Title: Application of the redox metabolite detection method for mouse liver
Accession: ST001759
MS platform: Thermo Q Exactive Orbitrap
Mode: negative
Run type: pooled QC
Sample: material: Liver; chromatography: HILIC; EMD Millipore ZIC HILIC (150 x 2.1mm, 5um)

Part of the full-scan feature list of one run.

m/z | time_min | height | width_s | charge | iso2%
208.986 | 7.81 | 1.3e5 | 32 | - | -
189.003 | 7.81 | 8.7e4 | 18 | - | -
288.887 | 7.81 | 1.7e4 | 12 | - | -
242.176 | 7.81 | 1.7e4 | 7 | - | -
395.969 | 7.83 | 1.0e5 | 3 | - | -
331.053 | 7.83 | 4.5e4 | 14 | - | -
96.977 | 7.83 | 8.6e4 | 6 | - | -
168.018 | 7.83 | 3.2e4 | 14 | - | -
355.052 | 7.83 | 2.3e4 | 19 | - | -
298.047 | 7.83 | 2.2e4 | 9 | - | -
127.897 | 7.83 | 2.2e4 | 26 | - | -
90.028 | 7.83 | 1.8e4 | 12 | - | -
130.095 | 7.83 | 1.8e4 | 15 | - | -
141.019 | 7.83 | 1.8e4 | 12 | - | -
191.108 | 7.83 | 1.6e4 | 11 | - | -
335.050 | 7.86 | 9.0e4 | 12 | - | -
164.028 | 7.86 | 5.6e4 | 23 | - | -
125.900 | 7.86 | 4.8e4 | 6 | - | -
167.108 | 7.86 | 2.1e4 | 15 | - | -
213.150 | 7.86 | 2.0e4 | 35 | - | -
208.935 | 7.88 | 8.6e4 | 24 | - | -
210.932 | 7.88 | 3.2e4 | 23 | - | -
255.032 | 7.88 | 3.0e4 | 8 | - | -
197.155 | 7.88 | 2.3e4 | 12 | - | -
163.077 | 7.88 | 2.0e4 | 11 | - | -
297.244 | 7.88 | 1.9e4 | 23 | - | -
137.036 | 7.88 | 1.8e4 | 6 | - | -
272.054 | 7.88 | 1.8e4 | 9 | - | -
165.029 | 7.88 | 1.7e4 | 11 | - | -
369.100 | 7.88 | 1.6e4 | 5 | - | -
123.902 | 7.91 | 1.3e5 | 48 | - | -
111.009 | 7.91 | 1.2e5 | 142 | - | -
222.098 | 7.91 | 2.4e4 | 11 | - | -
280.983 | 7.91 | 2.0e4 | 6 | - | -
306.985 | 7.93 | 1.4e5 | 3 | - | -
257.981 | 7.93 | 9.8e4 | 3 | - | -
416.947 | 7.93 | 3.4e4 | 5 | - | -
426.937 | 7.93 | 2.9e4 | 3 | - | -
298.156 | 7.93 | 2.0e4 | 8 | - | -
259.984 | 7.93 | 1.8e4 | 9 | - | -
96.977 | 7.93 | 8.9e4 | 6 | - | -
303.058 | 7.93 | 4.1e4 | 9 | - | -
197.808 | 7.93 | 3.6e4 | 14 | - | -
321.044 | 7.93 | 3.2e4 | 12 | - | -
195.811 | 7.93 | 2.8e4 | 11 | - | -
135.024 | 7.93 | 2.7e4 | 6 | - | -
364.991 | 7.93 | 2.7e4 | 5 | - | -
246.898 | 7.93 | 2.7e4 | 21 | - | -
169.098 | 7.93 | 2.6e4 | 38 | - | -
134.895 | 7.93 | 2.5e4 | 15 | - | -
221.118 | 7.93 | 2.5e4 | 6 | - | -
591.944 | 7.93 | 1.9e4 | 14 | - | -
255.822 | 7.93 | 1.9e4 | 5 | - | -
464.992 | 7.93 | 1.9e4 | 5 | - | -
113.097 | 7.93 | 1.8e4 | 6 | - | -
325.041 | 7.93 | 1.8e4 | 12 | - | -
231.006 | 7.93 | 1.7e4 | 11 | - | -
403.556 | 7.95 | 1.2e5 | 14 | 1 | -
226.012 | 7.95 | 3.1e4 | 24 | - | -
99.009 | 7.96 | 1.4e5 | 57 | - | -
254.698 | 7.96 | 1.2e5 | 9 | - | -
170.833 | 7.96 | 9.6e4 | 20 | - | -
168.836 | 7.96 | 7.4e4 | 18 | - | -
808.123 | 7.96 | 6.7e4 | 12 | 1 | -
136.863 | 7.96 | 5.3e4 | 33 | - | -
286.912 | 7.96 | 2.8e4 | 14 | - | -
344.036 | 7.96 | 2.6e4 | 6 | - | -
192.103 | 7.96 | 2.6e4 | 20 | - | -
162.093 | 7.96 | 2.5e4 | 26 | - | -
190.987 | 7.96 | 2.4e4 | 20 | - | -
173.118 | 7.96 | 2.2e4 | 21 | - | -
215.033 | 7.96 | 2.2e4 | 6 | - | -
109.029 | 7.96 | 1.8e4 | 6 | - | -
96.970 | 7.98 | 7.5e4 | 26 | - | -
228.000 | 7.98 | 7.0e4 | 18 | - | -
238.007 | 7.98 | 3.0e4 | 12 | - | -
214.971 | 7.98 | 2.6e4 | 14 | - | -
92.928 | 7.98 | 2.5e4 | 11 | - | -
141.056 | 7.98 | 2.0e4 | 9 | - | -
90.028 | 7.98 | 1.9e4 | 17 | - | -
286.891 | 7.98 | 1.8e4 | 5 | - | -
294.052 | 7.98 | 1.7e4 | 12 | - | -
194.986 | 7.98 | 1.6e4 | 9 | - | -
405.097 | 8.00 | 1.9e4 | 16 | - | -
192.989 | 8.01 | 6.6e4 | 14 | - | -
172.830 | 8.01 | 5.2e4 | 21 | - | -
404.057 | 8.01 | 4.3e4 | 11 | - | -
262.976 | 8.01 | 4.3e4 | 17 | - | -
334.992 | 8.01 | 3.5e4 | 17 | - | -
180.926 | 8.01 | 3.3e4 | 24 | - | -
94.993 | 8.01 | 3.0e4 | 116 | - | -
98.967 | 8.01 | 2.9e4 | 26 | - | -
93.019 | 8.01 | 2.8e4 | 59 | - | -
139.077 | 8.01 | 2.1e4 | 45 | - | -
197.082 | 8.01 | 1.7e4 | 21 | - | -
134.865 | 8.03 | 1.0e5 | 32 | - | -
279.053 | 8.03 | 1.0e5 | 14 | 1 | -
96.977 | 8.03 | 9.7e4 | 6 | - | -
157.012 | 8.03 | 9.2e4 | 18 | - | -
197.004 | 8.03 | 6.4e4 | 20 | - | -
137.034 | 8.03 | 6.0e4 | 15 | - | -
338.973 | 8.03 | 3.7e4 | 15 | - | -
241.145 | 8.03 | 3.7e4 | 12 | - | -
174.829 | 8.03 | 3.2e4 | 17 | - | -
270.252 | 8.03 | 2.1e4 | 6 | - | -
197.155 | 8.03 | 2.1e4 | 6 | - | -
149.010 | 8.03 | 1.9e4 | 36 | - | -
219.012 | 8.03 | 1.8e4 | 8 | - | -
323.060 | 8.03 | 1.7e4 | 8 | - | -
302.969 | 8.05 | 2.5e4 | 8 | - | -
210.983 | 8.06 | 5.5e4 | 29 | - | -
125.900 | 8.06 | 4.9e4 | 20 | - | -
278.056 | 8.06 | 3.6e4 | 8 | - | -
384.118 | 8.06 | 2.8e4 | 12 | - | -
105.056 | 8.06 | 2.6e4 | 17 | - | -
311.296 | 8.06 | 2.4e4 | 5 | - | -
166.051 | 8.06 | 2.3e4 | 51 | - | -
173.093 | 8.06 | 2.2e4 | 14 | - | -
80.012 | 8.06 | 2.1e4 | 18 | - | -
179.071 | 8.06 | 2.0e4 | 8 | - | -
166.015 | 8.06 | 1.8e4 | 12 | - | -
196.011 | 8.06 | 1.6e4 | 14 | - | -
239.004 | 8.08 | 8.2e4 | 18 | - | -
220.007 | 8.08 | 7.0e4 | 9 | - | -
298.914 | 8.08 | 2.9e4 | 23 | - | -
230.980 | 8.08 | 1.8e4 | 12 | - | -
211.145 | 8.08 | 1.7e4 | 18 | - | -
546.958 | 8.10 | 3.6e4 | 17 | - | -
327.057 | 8.11 | 1.4e5 | 15 | - | -
198.990 | 8.11 | 3.1e4 | 18 | - | -
281.051 | 8.11 | 2.9e4 | 6 | - | -
245.114 | 8.11 | 2.6e4 | 11 | - | -
267.025 | 8.11 | 2.3e4 | 9 | - | -
112.999 | 8.11 | 2.2e4 | 51 | - | -
316.981 | 8.11 | 2.2e4 | 17 | - | -
97.029 | 8.11 | 2.2e4 | 48 | - | -
145.087 | 8.11 | 2.2e4 | 84 | - | -
296.952 | 8.11 | 1.7e4 | 13 | - | -
152.035 | 8.13 | 3.6e4 | 54 | - | -
75.045 | 8.13 | 3.5e4 | 56 | - | -
100.040 | 8.13 | 2.7e4 | 30 | - | -
309.046 | 8.13 | 2.5e4 | 9 | - | -
315.057 | 8.13 | 2.2e4 | 6 | - | -
149.061 | 8.13 | 2.1e4 | 75 | - | -
120.045 | 8.13 | 1.8e4 | 11 | - | -
123.045 | 8.13 | 1.8e4 | 9 | - | -
83.050 | 8.13 | 1.7e4 | 6 | - | -
134.047 | 8.16 | 5.9e4 | 33 | - | -
238.128 | 8.16 | 1.9e4 | 6 | - | -
86.025 | 8.16 | 1.9e4 | 14 | - | -
90.934 | 8.16 | 1.8e4 | 26 | - | -
157.037 | 8.18 | 9.2e4 | 18 | - | -
306.985 | 8.18 | 5.3e4 | 3 | - | -
257.239 | 8.18 | 2.6e4 | 5 | - | -
144.976 | 8.18 | 2.1e4 | 30 | - | -
594.063 | 8.20 | 2.4e4 | 11 | - | -
285.537 | 8.21 | 5.9e4 | 9 | 2 | -
437.026 | 8.21 | 3.3e4 | 12 | - | -
152.989 | 8.21 | 2.1e4 | 11 | - | -
238.889 | 8.21 | 1.8e4 | 24 | - | -
121.066 | 8.21 | 1.6e4 | 6 | - | -
466.988 | 8.21 | 1.6e4 | 12 | - | -
573.085 | 8.23 | 4.4e4 | 10 | 1 | -
141.056 | 8.23 | 2.7e4 | 20 | - | -
144.007 | 8.23 | 2.6e4 | 20 | - | -
328.926 | 8.23 | 2.1e4 | 12 | - | -
344.854 | 8.23 | 1.8e4 | 8 | - | -
136.974 | 8.23 | 1.7e4 | 21 | - | -
222.915 | 8.26 | 1.3e5 | 27 | - | -
295.885 | 8.26 | 8.2e4 | 18 | - | -
334.897 | 8.26 | 4.4e4 | 26 | - | -
244.906 | 8.26 | 4.3e4 | 22 | - | -
97.004 | 8.26 | 2.4e4 | 17 | - | -
394.851 | 8.26 | 2.4e4 | 18 | - | -
201.077 | 8.26 | 2.1e4 | 32 | - | -
108.046 | 8.26 | 1.8e4 | 11 | - | -
337.206 | 8.26 | 1.6e4 | 14 | - | -
297.883 | 8.28 | 5.4e4 | 27 | - | -
173.958 | 8.28 | 3.6e4 | 23 | - | -
312.914 | 8.28 | 3.6e4 | 21 | - | -
206.047 | 8.28 | 1.7e4 | 14 | - | -
114.056 | 8.28 | 1.6e4 | 8 | - | -
116.929 | 8.31 | 6.6e4 | 29 | - | -
294.904 | 8.31 | 5.8e4 | 19 | - | -
184.968 | 8.31 | 4.9e4 | 32 | - | -
174.041 | 8.31 | 4.0e4 | 26 | - | -
246.930 | 8.31 | 3.5e4 | 21 | - | -
125.900 | 8.31 | 3.1e4 | 8 | - | -
306.898 | 8.31 | 2.6e4 | 3 | - | -
173.118 | 8.31 | 2.5e4 | 15 | - | -
350.870 | 8.31 | 2.0e4 | 4 | - | -
192.103 | 8.31 | 1.9e4 | 8 | - | -
167.108 | 8.31 | 1.7e4 | 8 | - | -
239.129 | 8.31 | 1.7e4 | 5 | - | -
139.985 | 8.33 | 1.2e5 | 8 | - | -
181.072 | 8.33 | 1.1e5 | 18 | - | -
140.966 | 8.33 | 3.1e4 | 32 | - | -
400.869 | 8.33 | 2.3e4 | 18 | - | -
280.904 | 8.33 | 1.9e4 | 15 | - | -
123.056 | 8.33 | 1.8e4 | 33 | - | -
